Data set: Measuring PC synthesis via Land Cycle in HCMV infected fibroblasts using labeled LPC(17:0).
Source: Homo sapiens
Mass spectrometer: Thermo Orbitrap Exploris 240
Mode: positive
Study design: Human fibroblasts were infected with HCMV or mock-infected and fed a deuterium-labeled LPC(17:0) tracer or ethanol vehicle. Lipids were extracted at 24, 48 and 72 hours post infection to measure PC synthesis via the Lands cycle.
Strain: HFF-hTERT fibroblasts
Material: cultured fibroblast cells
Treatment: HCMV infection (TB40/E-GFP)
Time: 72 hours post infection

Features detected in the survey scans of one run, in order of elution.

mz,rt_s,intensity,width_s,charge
772.6132,341,7.7e4,5,-
660.4888,341,7.7e4,49,-
825.6764,342,9.1e5,5,1
681.9564,342,9.2e4,3,-
808.6503,342,8.5e4,6,1
407.2768,342,7.2e4,3,-
402.3214,343,8.4e5,4,1
342.3366,343,1.9e5,5,1
483.3468,343,1.3e5,32,-
486.4152,343,1.3e5,4,-
385.2948,343,1.1e5,3,-
388.3423,343,8.3e4,9,-
743.5790,344,3.9e5,4,1
411.3081,344,3.5e5,5,1
683.6154,344,2.2e5,3,1
374.3436,344,2.1e5,4,-
490.4465,344,1.9e5,6,1
379.2990,344,1.7e5,4,-
397.3097,344,1.5e5,4,-
401.2809,344,1.4e5,3,-
724.5118,344,1.3e5,8,-
441.3165,344,1.1e5,4,-
313.3100,344,1.1e5,4,-
369.2763,344,8.0e4,4,-
728.5876,344,7.2e4,5,-
373.3470,344,7.2e4,4,-
467.3515,344,6.9e4,3,-
441.3549,345,2.1e5,4,-
394.3469,345,1.8e5,8,1
753.6356,345,1.2e5,4,-
406.3526,345,1.1e5,6,-
439.3569,345,8.9e4,5,-
348.3472,345,8.3e4,3,-
502.4616,345,8.1e4,5,-
813.5990,345,6.9e4,4,1
883.7177,345,8.1e5,5,1
423.3232,345,5.0e5,5,1
353.3413,345,7.4e4,15,-
616.4628,346,1.7e5,7,1
395.3132,346,8.7e4,8,-
336.3260,347,2.2e5,6,1
494.3603,347,8.7e4,7,1
551.3917,347,7.0e4,6,-
941.7599,348,4.9e5,4,1
674.5044,348,1.9e5,6,1
325.3100,348,1.3e5,4,1
359.3156,348,9.5e4,4,-
240.2686,349,4.4e5,12,1
383.3156,349,8.1e4,6,-
748.5480,350,3.2e5,7,1
441.3338,350,5.1e5,4,1
383.3308,350,2.8e5,9,1
418.3678,350,1.4e5,4,-
520.4723,350,1.2e5,3,-
461.3988,350,9.7e4,5,-
365.3202,350,9.7e4,6,-
999.8017,351,1.8e5,5,1
500.4049,351,1.0e5,5,-
540.5348,351,7.4e4,13,-
1169.7133,353,2.1e5,3,1
298.3103,353,1.4e5,4,-
798.5868,354,6.7e5,5,1
429.2400,354,5.5e5,5,1
435.3216,354,5.1e5,6,1
464.3733,354,5.0e5,6,1
490.3890,354,3.9e5,7,1
261.1484,354,2.2e5,7,-
326.3416,354,1.0e5,5,-
1191.6965,354,8.1e4,3,1
481.2536,354,7.2e4,6,-
209.0808,354,7.1e4,2,-
259.1903,355,2.9e5,4,-
783.5737,355,1.2e5,5,-
737.6245,355,1.1e5,5,-
1057.8432,355,9.9e4,5,-
529.4257,355,9.4e4,3,2
422.3263,355,7.8e4,5,-
815.6022,355,7.7e4,4,-
509.5041,355,7.1e4,5,-
388.3423,355,7.1e4,5,-
472.4359,355,8.1e5,3,1
401.3413,355,4.3e5,4,1
393.2974,355,3.9e5,5,1
1356.7994,355,3.0e5,3,1
1378.7813,355,2.2e5,4,1
476.3944,355,2.0e5,5,1
458.4203,355,1.7e5,4,-
1373.8272,355,1.6e5,3,-
700.8848,355,1.5e5,3,2
467.3728,355,1.2e5,4,-
425.3237,355,1.1e5,6,-
430.3889,355,1.1e5,5,-
711.8758,355,9.5e4,3,-
423.3234,355,9.3e4,4,1
560.4881,355,7.2e4,8,-
345.3362,356,5.9e5,4,1
411.3233,356,1.9e5,4,1
381.1672,356,1.9e5,106,-
353.3202,356,1.7e5,5,-
389.3414,356,1.5e5,4,1
757.5943,356,1.5e5,4,1
814.6032,356,9.0e4,5,-
490.4616,356,7.8e4,3,-
819.5584,356,7.5e4,3,-
504.4622,356,6.8e4,7,-
571.3966,357,4.0e5,4,1
266.2841,357,2.1e5,14,1
776.2314,357,1.9e5,6,1
369.3515,357,1.4e5,4,-
566.4414,357,1.3e5,3,1
566.9599,357,8.1e4,4,-
795.6659,358,3.7e5,5,1
1197.6835,358,2.5e5,4,1
414.4305,358,8.4e4,5,-
1191.6662,358,7.8e4,3,-
350.3416,358,7.7e4,3,-
762.5635,359,4.6e5,7,1
537.1917,359,1.2e5,5,-
599.3457,359,1.2e5,3,2
367.3570,359,7.4e4,16,-
1179.7164,359,7.1e4,3,-
540.4258,359,6.9e5,4,1
1019.7699,359,1.1e5,4,-
755.4825,359,9.3e4,7,-
853.7073,360,5.6e5,6,1
369.3363,361,1.6e5,4,-
387.3469,361,1.6e5,3,-
962.6763,361,1.5e5,5,1
967.6313,361,1.4e5,5,1
884.5423,361,1.2e5,7,-
407.3132,361,1.0e5,6,-
385.3312,361,7.6e4,4,-
889.4974,361,7.3e4,7,-
836.6813,361,7.1e4,3,-
506.4050,361,6.8e4,4,-
254.2842,362,5.1e5,12,1
489.3127,362,3.2e5,16,1
409.3288,362,2.4e5,4,1
405.3000,362,1.2e5,10,1
466.2352,362,9.9e4,7,-
254.2478,362,8.0e4,4,-
465.3550,362,7.5e4,7,-
303.3046,363,3.7e5,4,1
593.5977,363,1.8e5,5,1
383.2832,363,1.6e5,4,-
621.6289,363,1.6e5,4,1
975.7441,363,1.6e5,3,1
376.2976,363,1.4e5,4,-
750.5996,363,1.4e5,5,1
429.3726,363,1.3e5,5,-
425.4464,363,1.3e5,4,-
397.4152,363,1.3e5,4,-
391.2133,363,1.1e5,5,-
268.2634,363,1.1e5,5,-
329.2427,363,1.0e5,6,-
323.2255,363,9.8e4,5,-
282.2791,363,9.7e4,6,-
697.4660,363,8.1e4,3,-
708.4888,363,6.8e4,3,-
911.7489,364,5.1e5,5,1
209.1171,364,3.0e5,113,-
878.7794,364,2.3e5,4,1
1370.8154,364,2.3e5,4,1
1392.7971,364,2.2e5,4,1
707.8929,364,1.9e5,3,2
1387.8425,364,1.4e5,3,-
851.4796,364,1.4e5,5,1
1156.7379,364,1.4e5,4,-
459.2005,364,1.1e5,7,-
772.5477,364,1.1e5,7,-
523.2991,364,1.1e5,5,-
431.2898,364,1.0e5,7,-
797.6049,364,9.9e4,8,-
296.2946,364,9.2e4,7,-
1178.7184,364,8.0e4,6,-
424.2175,364,7.8e4,20,-
781.6106,364,7.2e4,17,-
586.4871,364,7.0e4,5,-
824.5423,364,3.1e5,5,1
829.4979,364,2.1e5,5,1
492.3895,364,1.7e5,9,-
734.5323,364,7.7e4,12,-
579.4018,365,5.3e5,6,1
385.3465,365,1.6e5,4,1
425.3388,365,1.6e5,5,1
631.4152,365,1.1e5,6,-
807.5157,365,9.4e4,5,-
367.3358,365,8.7e4,5,-
1189.7170,366,7.8e5,4,1
600.5195,366,6.9e5,7,1
640.5506,366,2.2e5,7,1
541.4460,366,1.7e5,7,1
1211.6989,366,1.7e5,3,1
585.4833,366,1.6e5,7,-
953.7037,366,1.4e5,5,1
674.5042,366,1.3e5,7,1
606.4489,366,1.1e5,9,1
776.5430,366,1.0e5,8,1
722.5324,366,8.2e4,10,-
1022.6606,366,7.0e4,4,-
